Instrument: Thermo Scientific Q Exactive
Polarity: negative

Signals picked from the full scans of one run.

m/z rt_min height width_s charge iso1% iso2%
219.051 10.01 2.5e5 7 - - -
187.098 10.01 1.7e6 6 1 9 -
217.072 10.01 1.5e6 7 1 11 -
231.088 10.01 1.4e6 7 1 11 -
216.099 10.01 1.2e6 5 1 8 -
201.077 10.01 1.1e6 7 1 10 -
215.056 10.01 1.0e6 7 1 10 -
217.035 10.01 8.4e5 8 - - -
243.051 10.01 7.2e5 7 1 10 -
259.082 10.01 6.8e5 7 - - -
229.108 10.01 5.3e5 6 - - -
228.088 10.01 5.3e5 6 - - -
199.061 10.01 5.0e5 7 - - -
257.067 10.01 4.6e5 6 - - -
257.103 10.01 4.2e5 16 - - -
290.071 10.01 4.0e5 5 1 27 -
185.082 10.01 3.9e5 7 - - -
166.023 10.01 3.6e5 6 - - -
235.082 10.01 3.6e5 7 - - -
320.056 10.01 3.6e5 7 - - -
143.035 10.01 3.5e5 7 - - -
233.103 10.01 3.5e5 6 - - -
231.099 10.01 3.0e5 6 - - -
125.024 10.01 2.6e5 6 - - -
241.012 10.01 2.5e5 6 - - -
279.095 10.01 2.5e5 6 - - -
196.025 10.01 2.5e5 6 - - -
163.061 10.01 2.3e5 5 - - -
259.057 10.01 2.3e5 6 - - -
304.061 10.02 8.2e5 7 - - -
254.982 10.02 5.1e5 6 - - -
178.072 10.02 4.6e5 10 - - -
130.039 10.02 4.6e5 5 - - -
167.021 10.02 4.5e5 6 - - -
72.993 10.03 3.7e5 25 - - -
152.986 10.04 1.1e6 6 - - -
273.098 10.04 1.1e6 7 1 13 -
362.103 10.04 6.8e5 6 1 15 -
102.056 10.05 2.6e5 21 - - -
147.021 10.05 2.5e5 2 - - -
179.988 10.06 3.9e5 3 - - -
297.146 10.07 8.4e5 8 - - -
205.072 10.07 5.1e5 14 - - -
152.048 10.07 2.2e5 9 - - -
115.077 10.08 8.7e5 25 - - -
125.900 10.08 4.0e5 6 - - -
180.146 10.08 3.5e5 4 - - -
179.989 10.09 4.9e5 3 - - -
130.040 10.09 4.3e5 3 - - -
360.087 10.09 2.9e5 6 - - -
220.029 10.09 3.4e5 7 - - -
94.030 10.10 2.8e5 11 - - -
103.031 10.10 2.3e5 3 - - -
130.134 10.12 4.1e5 2 - - -
113.061 10.12 6.2e5 8 - - -
233.067 10.13 2.7e5 18 - - -
148.024 10.13 8.2e5 9 1 6 -
117.010 10.13 3.4e5 1 - - -
166.996 10.13 3.3e5 8 - - -
130.041 10.15 3.8e5 3 - - -
180.141 10.15 2.6e5 2 - - -
187.061 10.15 1.1e6 19 - - -
229.992 10.15 5.7e5 8 - - -
175.025 10.15 3.2e5 20 - - -
207.051 10.16 2.8e5 7 - - -
179.973 10.16 2.3e5 2 - - -
130.135 10.16 4.0e5 6 - - -
145.070 10.16 2.8e5 4 - - -
180.158 10.16 2.3e5 8 - - -
117.010 10.17 7.4e5 6 - - -
116.007 10.17 5.0e5 7 - - -
175.061 10.17 1.1e6 23 - - -
118.014 10.19 1.7e6 8 - - -
71.014 10.19 6.0e5 20 - - -
106.041 10.19 6.5e5 1 - - -
119.017 10.20 1.0e6 15 1 5 -
253.087 10.20 9.0e5 8 - - -
79.957 10.23 4.4e5 6 - - -
361.141 10.23 4.4e5 9 - - -
356.029 10.23 2.9e5 13 - - -
202.049 10.23 8.6e5 25 - - -
249.022 10.23 8.0e5 5 - - -
182.071 10.23 4.4e5 14 - - -
93.035 10.23 3.5e5 19 - - -
163.040 10.24 7.7e5 16 1 9 -
119.050 10.24 4.4e5 15 - - -
206.011 10.24 4.1e5 7 - - -
125.007 10.24 3.8e5 6 - - -
301.130 10.24 3.6e5 21 - - -
216.043 10.24 2.5e5 12 - - -
271.004 10.25 1.1e6 5 - - -
327.064 10.25 6.6e5 7 1 13 -
74.025 10.25 2.2e5 23 - - -
302.046 10.25 2.6e5 17 - - -
179.973 10.26 3.3e5 4 - - -
181.966 10.26 2.8e5 9 - - -
276.055 10.27 3.3e5 16 - - -
116.120 10.27 2.6e5 4 - - -
116.025 10.27 2.2e5 4 - - -
180.160 10.28 3.1e5 3 - - -
119.017 10.29 1.0e6 6 - - -
116.111 10.30 9.6e5 2 - - -
116.031 10.30 1.1e6 4 - - -
116.024 10.31 3.7e5 5 - - -
179.992 10.31 5.9e5 4 - - -
180.145 10.32 9.1e5 9 - - -
116.033 10.32 8.3e5 2 - - -
383.123 10.32 5.8e5 14 - - -
238.025 10.32 3.7e5 26 1 11 -
130.135 10.32 3.4e5 2 - - -
116.112 10.32 1.1e6 3 1 6 -
106.041 10.33 7.6e5 2 - - -
83.025 10.33 3.8e5 17 - - -
179.989 10.34 6.1e5 3 - - -
73.029 10.34 5.9e5 52 - - -
265.044 10.34 4.0e5 13 - - -
126.905 10.34 5.5e5 22 - - -
116.119 10.34 4.4e5 3 - - -
235.954 10.34 2.3e5 31 - - -
119.017 10.35 1.0e6 2 - - -
180.145 10.37 4.8e5 2 - - -
132.038 10.37 3.3e5 8 - - -
116.112 10.38 1.4e6 3 - - -
119.017 10.38 1.0e6 2 - - -
117.010 10.38 7.5e5 8 - - -
246.047 10.38 5.4e5 10 1 25 -
116.031 10.39 1.4e6 2 - - -
116.023 10.39 4.8e5 4 - - -
119.017 10.40 1.1e6 2 - - -
179.991 10.40 3.6e5 2 - - -
130.041 10.40 2.8e5 5 - - -
98.967 10.41 3.8e5 75 - - -
180.144 10.42 3.6e5 4 - - -
172.958 10.42 2.7e5 34 - - -
116.120 10.43 5.3e5 4 - - -
76.970 10.43 2.6e5 56 - - -
357.110 10.44 7.1e5 15 - - -
219.176 10.44 2.5e5 40 - - -
129.019 10.44 5.5e5 26 - - -
179.988 10.44 3.1e5 2 - - -
130.040 10.45 2.8e5 2 - - -
126.905 10.45 4.9e5 2 - - -
179.991 10.46 2.7e5 2 - - -
114.937 10.46 4.1e5 6 - - -
116.119 10.47 6.3e5 2 - - -
130.135 10.47 2.8e5 2 - - -
180.144 10.47 2.7e5 3 - - -
119.976 10.47 2.1e5 39 - - -
85.029 10.48 3.8e5 34 - - -
179.989 10.48 2.4e5 4 - - -
126.905 10.48 5.4e5 2 - - -
259.130 10.48 4.1e5 24 - - -
119.017 10.49 1.1e6 2 - - -
116.024 10.49 7.1e5 3 - - -
106.041 10.50 5.1e5 1 - - -
126.905 10.51 5.7e5 1 - - -
145.014 10.52 8.9e5 4 - - -
179.038 10.52 8.3e5 41 - - -
116.119 10.52 7.4e5 2 1 7 -
99.045 10.52 1.1e6 12 1 6 -
106.041 10.52 6.7e5 1 - - -
117.056 10.52 2.2e5 43 - - -
126.905 10.53 5.8e5 3 - - -
95.980 10.53 2.5e5 58 - - -
290.089 10.54 2.4e5 11 - - -
112.986 10.54 7.2e5 2 - - -
101.061 10.54 6.9e5 49 - - -
116.024 10.57 8.7e5 4 1 6 -
73.029 10.57 5.9e5 4 - - -
119.017 10.59 1.2e6 15 - - -
189.041 10.59 6.2e5 10 - - -
114.937 10.59 3.7e5 5 - - -
181.010 10.59 3.8e5 27 - - -
126.905 10.60 6.4e5 5 - - -
111.009 10.60 5.1e5 10 - - -
292.034 10.61 3.9e5 26 - - -
112.986 10.62 7.9e5 25 - - -
156.064 10.62 6.7e5 22 1 7 -
114.937 10.62 4.0e5 4 - - -
225.015 10.62 3.1e5 25 - - -
119.947 10.62 2.8e5 29 - - -
255.133 10.62 3.2e5 15 - - -
103.040 10.62 2.9e5 9 - - -
118.078 10.62 2.7e5 25 - - -
98.967 10.63 3.8e5 5 - - -
212.060 10.63 5.3e5 23 - - -
200.054 10.64 2.8e5 20 - - -
376.066 10.64 2.6e5 11 - - -
106.041 10.65 4.3e5 4 - - -
92.035 10.65 3.6e5 6 - - -
116.023 10.66 6.4e5 6 - - -
126.905 10.67 6.8e5 3 - - -
123.902 10.68 1.6e6 142 - - -
98.967 10.68 3.4e5 18 - - -
136.892 10.68 2.3e5 27 - - -
118.041 10.68 4.0e5 3 - - -
130.135 10.68 2.6e5 12 - - -
125.900 10.69 5.9e5 35 - - -
126.905 10.71 6.3e5 5 - - -
134.895 10.72 6.4e5 35 - - -
125.900 10.73 6.2e5 11 - - -
114.937 10.73 3.9e5 4 - - -
73.029 10.74 6.0e5 17 - - -
116.118 10.74 3.5e5 2 - - -
130.135 10.74 2.5e5 11 - - -
201.077 10.76 3.8e5 10 - - -
116.110 10.79 3.2e5 2 - - -
126.905 10.80 5.8e5 2 - - -
116.120 10.80 5.5e5 2 - - -
116.025 10.80 4.5e5 2 - - -
87.045 10.81 1.3e6 14 - - -
136.052 10.81 5.9e5 4 - - -
113.025 10.81 3.1e5 17 - - -
116.112 10.81 1.5e6 3 - - -
116.023 10.81 5.1e5 4 - - -
116.119 10.82 4.0e5 4 - - -
253.067 10.82 2.1e5 7 - - -
179.038 10.82 8.2e5 8 - - -
173.009 10.84 9.4e5 9 1 8 -
273.053 10.84 3.3e5 8 - - -
101.061 10.85 4.8e5 4 - - -
301.152 10.85 2.9e5 24 - - -
117.038 10.86 2.7e5 5 - - -
90.019 10.87 6.3e5 7 - - -
437.154 10.87 4.1e5 7 - - -
202.072 10.87 4.0e5 8 - - -
116.034 10.88 6.6e5 1 - - -
119.017 10.88 9.2e5 4 - - -
90.019 10.88 7.2e5 2 - - -
303.159 10.88 2.2e5 23 - - -
189.077 10.89 3.1e5 14 - - -
179.038 10.90 7.3e5 3 - - -
125.900 10.90 5.4e5 3 - - -
115.040 10.90 1.2e6 39 - - -
89.043 10.91 7.3e5 7 - - -
244.972 10.92 2.7e5 8 - - -
75.009 10.93 9.9e5 5 - - -
253.087 10.93 2.8e5 9 - - -
125.900 10.93 5.4e5 3 - - -
119.017 10.95 7.4e5 3 - - -
116.972 10.95 3.5e5 1 - - -
117.038 10.96 5.2e5 7 - - -
100.031 10.96 5.0e5 7 - - -
75.009 10.96 9.2e5 4 - - -
73.029 10.97 9.5e5 16 - - -
185.158 10.97 7.7e5 2 - - -
175.047 10.97 2.8e5 12 - - -
184.997 10.98 8.7e5 1 - - -
116.112 10.98 8.1e5 3 - - -
119.026 10.98 5.3e5 10 - - -
221.160 10.98 2.4e5 9 - - -
244.975 10.98 4.2e5 7 - - -
184.994 10.99 8.3e5 2 - - -
112.986 10.99 6.0e5 8 - - -
125.900 10.99 5.1e5 12 - - -
101.061 10.99 4.8e5 132 - - -
173.046 11.00 5.5e5 12 - - -
223.056 11.00 3.6e5 5 - - -
116.973 11.00 3.6e5 4 - - -
220.946 11.00 2.6e5 11 - - -
116.112 11.00 7.4e5 1 - - -
126.905 11.00 4.5e5 11 - - -
92.063 11.00 2.4e5 2 - - -
145.030 11.02 3.2e5 18 - - -
117.069 11.02 2.4e5 8 - - -
75.009 11.03 9.1e5 2 - - -
119.017 11.03 8.9e5 7 - - -
185.174 11.04 3.3e5 3 - - -
116.110 11.05 3.4e5 3 - - -
245.216 11.05 3.3e5 3 - - -
221.155 11.05 2.2e5 4 - - -
185.154 11.06 7.3e5 4 - - -
184.978 11.06 2.9e5 6 - - -
194.965 11.06 2.5e5 5 - - -
115.040 11.07 7.7e5 3 - - -
185.172 11.07 4.1e5 3 - - -
106.041 11.07 2.7e5 5 - - -
184.996 11.08 1.3e6 5 - - -
244.976 11.08 6.5e5 5 - - -
220.949 11.08 4.2e5 5 - - -
247.948 11.08 2.7e5 6 - - -
75.009 11.08 8.3e5 2 - - -
119.017 11.09 7.7e5 5 - - -
73.020 11.09 4.8e5 11 - - -
248.196 11.10 3.1e5 13 - - -
101.024 11.10 5.8e5 29 - - -
212.093 11.11 4.4e5 9 - - -
196.054 11.11 1.6e6 36 - - -
115.040 11.11 8.1e5 3 - - -
184.981 11.11 4.9e5 4 - - -
116.031 11.11 4.8e5 2 - - -
244.952 11.11 2.4e5 4 - - -
122.045 11.12 6.1e5 12 - - -
381.135 11.12 3.7e5 32 - - -
194.963 11.12 2.6e5 3 - - -
195.140 11.12 2.4e5 2 - - -
101.024 11.13 5.8e5 1 - - -
99.007 11.13 5.6e5 2 - - -
116.973 11.13 4.0e5 5 - - -
119.026 11.13 2.1e5 4 - - -
185.172 11.14 5.6e5 9 - - -
207.058 11.14 3.4e5 51 - - -
184.997 11.14 1.6e6 3 - - -
75.009 11.14 1.0e6 3 - - -
244.977 11.14 8.6e5 10 - - -
197.055 11.14 3.9e5 32 1 23 -
91.031 11.15 1.0e6 5 - - -
105.989 11.15 7.8e5 3 - - -
101.024 11.15 5.7e5 2 - - -
116.113 11.15 4.0e5 11 - - -
87.009 11.15 6.2e5 13 - - -
245.219 11.16 8.2e5 6 - - -
118.082 11.16 2.5e5 8 - - -
73.029 11.16 1.0e6 4 - - -
165.040 11.16 1.0e6 41 - - -
91.031 11.17 9.9e5 1 - - -
122.045 11.17 7.2e5 5 - - -
372.164 11.17 2.2e5 29 - - -
131.091 11.18 9.6e5 67 - - -
125.900 11.18 4.6e5 2 - - -
219.047 11.18 2.1e5 33 - - -
75.009 11.19 9.6e5 4 - - -
115.040 11.19 7.7e5 4 1 10 -
73.020 11.19 6.1e5 7 - - -
102.056 11.19 2.2e5 33 - - -
167.997 11.19 2.3e5 22 - - -
221.156 11.20 5.2e5 5 - - -
126.905 11.20 4.7e5 8 - - -
128.072 11.21 4.0e5 34 - - -
119.017 11.22 8.5e5 7 - - -
253.067 11.22 2.5e5 9 - - -
437.154 11.22 1.2e6 8 - - -
431.181 11.22 1.1e6 28 - - -
459.136 11.22 2.9e5 8 - - -
304.061 11.22 2.3e5 8 - - -
267.079 11.23 1.4e6 43 - - -
105.989 11.23 9.0e5 4 - - -
389.121 11.23 7.9e5 27 - - -
119.026 11.23 2.7e5 4 - - -
147.030 11.23 1.3e6 14 - - -
366.150 11.23 7.5e5 38 - - -
125.900 11.23 4.9e5 2 - - -
202.072 11.23 4.2e5 11 - - -
187.061 11.23 2.9e5 7 - - -
207.081 11.23 2.6e5 7 - - -
229.066 11.23 2.2e5 25 - - -
273.053 11.24 4.8e5 7 - - -
91.031 11.25 1.1e6 2 - - -
75.009 11.25 1.0e6 6 - - -
87.009 11.25 7.1e5 3 - - -
184.979 11.25 6.5e5 3 - - -
303.145 11.25 2.9e5 15 - - -
89.024 11.26 1.7e6 1 - - -
244.952 11.26 3.2e5 5 - - -
148.044 11.26 5.1e5 19 - - -
92.007 11.26 3.9e5 10 - - -
75.000 11.27 8.8e5 20 - - -
185.172 11.27 6.6e5 6 - - -
128.035 11.27 5.5e5 15 - - -
125.900 11.27 5.0e5 2 - - -
245.243 11.27 3.2e5 4 - - -
144.067 11.27 2.9e5 9 - - -
74.044 11.27 2.8e5 19 - - -
106.041 11.27 2.5e5 3 - - -
123.902 11.27 1.5e6 6 - - -
222.047 11.27 1.4e6 40 - - -
115.040 11.27 8.4e5 7 - - -
316.171 11.27 3.8e5 34 - - -
388.125 11.27 2.1e5 22 - - -
89.024 11.28 1.6e6 1 - - -
105.989 11.28 7.3e5 2 - - -
73.020 11.28 5.7e5 2 - - -
201.071 11.28 4.1e5 38 - - -
194.966 11.28 2.5e5 14 - - -
245.220 11.28 9.6e5 20 - - -
87.009 11.29 6.1e5 3 - - -
103.022 11.29 3.1e5 30 - - -
89.024 11.30 1.7e6 1 - - -
122.045 11.30 8.6e5 23 - - -
373.164 11.30 6.1e5 27 - - -
73.029 11.30 1.6e6 20 - - -
115.077 11.30 5.6e5 119 - - -
126.905 11.30 4.4e5 15 - - -
243.091 11.30 3.7e5 28 - - -
191.020 11.31 4.2e5 48 - - -
116.973 11.31 3.3e5 3 - - -
91.031 11.31 1.3e6 3 - - -
125.900 11.31 5.1e5 2 - - -
453.163 11.31 4.7e5 33 - - -
215.033 11.31 3.2e5 41 - - -
183.070 11.32 1.3e6 32 - - -
73.020 11.32 6.8e5 3 - - -
211.073 11.32 5.3e5 30 - - -
392.150 11.32 3.0e5 13 - - -
247.944 11.32 2.4e5 11 - - -
373.126 11.32 2.3e5 27 - - -
343.075 11.32 2.3e5 19 - - -
105.989 11.32 8.7e5 6 - - -
129.056 11.32 6.7e5 14 1 12 -
220.948 11.32 5.4e5 20 - - -
